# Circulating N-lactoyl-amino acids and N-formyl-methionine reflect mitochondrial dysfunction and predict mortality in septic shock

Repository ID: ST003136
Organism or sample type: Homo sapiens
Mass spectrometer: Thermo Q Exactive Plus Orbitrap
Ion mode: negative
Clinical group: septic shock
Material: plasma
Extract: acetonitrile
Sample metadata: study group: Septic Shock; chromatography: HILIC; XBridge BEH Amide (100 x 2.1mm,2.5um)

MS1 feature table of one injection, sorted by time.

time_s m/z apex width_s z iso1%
216 368.108 4.4e5 8 - -
216 197.808 3.4e5 5 - -
216 195.811 3.0e5 6 - -
216 178.034 2.0e5 23 - -
216 164.836 1.9e5 5 - -
216 278.055 1.9e5 8 - -
216 144.970 1.3e5 21 - -
216 192.050 9.3e4 16 - -
217 279.126 5.5e5 7 - -
217 739.803 5.1e5 8 1 15
217 262.620 4.2e5 7 - -
217 221.030 4.1e5 9 - -
217 216.029 2.3e5 7 - -
217 611.380 2.1e5 20 1 35
217 325.093 1.8e5 6 - -
217 232.976 1.6e5 5 - -
217 609.365 1.4e5 6 - -
217 526.248 1.3e5 5 - -
217 429.243 1.3e5 5 - -
217 278.130 1.1e5 5 - -
217 433.208 9.6e4 7 - -
217 423.141 9.2e4 8 - -
217 220.033 9.1e4 6 - -
217 153.019 7.9e4 5 - -
217 106.923 6.8e4 15 - -
217 186.077 6.2e4 7 - -
217 92.975 6.0e4 9 - -
218 528.264 1.2e6 5 1 31
218 350.088 8.3e5 6 1 17
218 462.177 7.4e5 9 - -
218 335.135 5.2e5 8 1 20
218 277.096 3.1e5 8 - -
218 242.117 2.9e5 6 - -
218 476.183 2.5e5 7 - -
218 295.130 2.4e5 8 - -
218 341.081 1.9e5 6 - -
218 352.155 1.8e5 6 - -
218 288.065 1.7e5 6 - -
218 335.171 1.6e5 11 - -
218 195.976 1.6e5 23 - -
